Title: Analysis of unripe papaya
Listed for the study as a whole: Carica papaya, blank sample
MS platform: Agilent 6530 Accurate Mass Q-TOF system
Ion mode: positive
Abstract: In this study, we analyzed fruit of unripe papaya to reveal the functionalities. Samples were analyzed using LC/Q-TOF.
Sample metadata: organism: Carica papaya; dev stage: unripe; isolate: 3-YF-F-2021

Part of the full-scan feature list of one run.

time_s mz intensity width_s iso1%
644 84.960 3.9e3 405 -
644 175.975 1.3e3 7 -
645 169.052 1.3e3 8 -
645 128.024 1.6e3 7 -
645 140.956 1.7e3 2 -
646 153.949 1.6e3 8 -
646 153.032 1.3e3 28 -
647 122.964 2.1e3 9 -
647 128.950 1.4e3 4 -
647 182.979 2.1e3 7 -
647 152.036 1.6e3 2 -
648 96.961 1.8e3 22 -
649 111.009 3.2e3 113 -
649 129.021 1.7e3 16 -
650 185.064 1.3e3 17 -
650 149.952 4.0e3 22 -
650 140.955 1.5e3 3 -
652 97.968 3.8e3 15 -
652 182.976 1.7e3 3 -
652 139.963 1.4e3 3 -
652 130.966 1.9e3 16 -
653 182.980 1.7e3 2 -
653 175.976 1.4e3 10 -
653 158.001 2.1e3 19 -
654 125.986 3.9e3 28 -
654 182.976 1.8e3 2 -
654 140.953 1.4e3 5 -
655 152.036 1.4e3 7 -
656 140.957 1.4e3 2 -
657 149.951 3.8e3 2 -
658 129.022 1.4e3 15 -
658 149.953 3.1e3 2 -
658 130.968 1.5e3 2 -
658 96.962 1.6e3 7 -
659 959.962 3.1e3 1 -
659 122.965 1.6e3 5 -
660 149.950 3.2e3 1 -
660 128.025 1.8e3 10 -
660 140.952 1.3e3 7 -
660 130.964 1.6e3 2 -
660 149.042 1.3e3 1 -
661 112.006 2.8e3 27 -
661 122.962 2.0e3 3 -
661 232.980 1.5e3 1 -
662 223.988 1.3e3 20 -
663 232.978 1.7e3 1 -
663 133.067 1.5e3 6 -
663 140.956 1.4e3 2 -
664 149.045 1.4e3 4 -
664 128.952 1.7e3 42 -
665 175.976 1.8e3 28 -
666 125.986 3.8e3 17 -
666 97.968 4.0e3 83 -
666 96.961 1.9e3 80 -
667 140.954 1.9e3 12 -
667 111.011 2.4e3 3 -
667 182.980 1.8e3 5 -
668 232.979 1.5e3 7 -
670 169.051 1.3e3 14 -
671 143.001 2.9e3 26 -
671 128.951 1.6e3 17 -
672 153.032 1.5e3 12 -
672 130.966 1.8e3 13 -
672 129.024 1.3e3 5 -
673 153.951 1.5e3 9 -
673 152.037 1.5e3 14 -
673 112.006 2.7e3 109 -
673 122.964 1.7e3 16 -
675 149.045 1.6e3 10 -
675 149.953 3.9e3 16 -
677 182.979 2.2e3 9 -
677 140.956 1.7e3 3 -
678 232.977 1.4e3 2 -
678 129.021 1.3e3 8 -
679 112.005 2.0e3 2 -
679 151.950 2.5e3 38 19
680 158.002 2.3e3 8 -
680 223.987 1.5e3 20 -
680 133.067 1.3e3 13 -
682 129.021 1.7e3 17 -
682 128.951 1.6e3 5 -
683 140.953 1.4e3 2 -
683 152.039 1.4e3 1 -
684 232.979 1.6e3 2 -
684 153.949 1.6e3 4 -
685 122.964 1.8e3 20 -
687 223.985 1.4e3 3 -
687 116.053 1.3e3 34 -
689 130.965 2.1e3 43 -
689 158.001 1.9e3 6 -
690 143.000 3.0e3 6 -
690 151.949 1.9e3 3 -
690 153.948 1.6e3 7 -
691 122.961 1.8e3 2 -
692 140.955 1.6e3 9 -
692 153.034 1.5e3 4 -
693 175.976 1.3e3 8 -
693 128.024 1.7e3 50 -
694 152.036 1.7e3 39 -
695 125.985 3.9e3 72 -
696 151.949 2.4e3 25 -
697 153.947 1.4e3 2 -
699 158.000 2.2e3 7 -
699 185.062 1.4e3 8 -
701 153.949 1.6e3 6 -
701 129.021 1.3e3 7 -
703 153.032 1.4e3 27 -
704 175.975 1.5e3 5 -
706 232.979 2.0e3 28 -
708 133.067 1.7e3 28 -
709 129.019 1.4e3 3 -
710 182.981 1.6e3 2 -
710 66.019 1.4e3 19 -
710 185.065 1.5e3 14 -
711 153.949 1.8e3 22 -
712 182.977 1.9e3 7 -
714 122.963 2.0e3 21 -
716 140.953 1.6e3 25 -
717 182.981 1.8e3 3 -
718 151.949 2.0e3 36 -
718 149.952 3.6e3 75 -
720 223.985 1.5e3 4 -
721 143.000 2.9e3 75 -
722 168.049 4.1e3 90 -
722 182.980 2.2e3 5 -
723 129.020 1.4e3 12 -
723 140.955 1.4e3 7 -
723 158.001 2.3e3 51 -
724 128.951 1.8e3 58 -
724 182.976 1.7e3 3 -
725 223.987 1.3e3 5 -
727 133.066 1.7e3 40 -
729 182.978 1.9e3 4 -
730 152.036 1.5e3 19 -
731 140.953 1.5e3 10 -
732 223.987 1.5e3 12 -
732 182.977 1.5e3 2 -
732 176.927 1.4e3 2 -
734 182.979 2.0e3 8 -
734 153.950 1.4e3 4 -
734 122.963 2.1e3 27 -
736 130.965 1.8e3 36 -
737 153.032 1.4e3 18 -
738 116.053 1.9e3 30 -
739 66.018 1.3e3 2 -
741 140.953 1.5e3 6 -
741 149.044 2.5e3 53 -
743 182.975 1.7e3 3 -
743 153.949 1.7e3 15 -
744 128.024 1.5e3 37 -
746 223.989 1.3e3 5 -
746 140.951 1.7e3 4 -
747 232.978 2.1e3 19 -
747 152.033 1.4e3 3 -
748 140.955 1.5e3 8 -
749 175.975 1.3e3 8 -
750 182.978 1.7e3 7 -
751 152.035 1.3e3 4 -
751 223.987 1.3e3 7 -
752 128.949 1.3e3 2 -
753 182.971 1.6e3 2 -
753 158.000 1.9e3 21 -
754 140.953 1.7e3 4 -
755 232.978 1.8e3 3 -
755 168.049 3.3e3 18 -
759 153.031 1.4e3 8 -
759 129.021 1.3e3 9 -
760 232.978 1.7e3 14 -
761 149.044 2.2e3 27 -
762 140.954 1.5e3 6 -
764 153.948 1.4e3 12 -
765 111.011 2.0e3 2 -
766 182.976 1.5e3 1 -
768 152.037 1.3e3 7 -
769 151.949 1.9e3 43 -
770 111.009 2.5e3 37 -
771 142.998 2.8e3 3 -
771 140.953 1.7e3 5 -
772 182.975 1.6e3 3 -
774 182.978 1.6e3 2 -
775 384.247 3.2e3 11 26
776 168.051 3.2e3 5 -
777 128.025 1.3e3 21 -
777 153.948 1.5e3 2 -
777 140.954 1.5e3 2 -
778 168.049 3.4e3 8 -
778 182.976 1.6e3 3 -
779 143.001 2.4e3 22 -
780 130.965 1.8e3 47 -
781 223.989 1.5e3 8 -
782 140.953 1.5e3 4 -
787 182.976 1.7e3 5 -
789 384.246 2.0e3 23 -
791 130.962 1.5e3 3 -
793 182.979 1.4e3 2 -
793 117.091 1.8e3 9 -
795 296.168 2.0e3 7 -
796 168.049 3.1e3 11 -
797 182.972 1.4e3 1 -
797 168.053 2.7e3 1 -
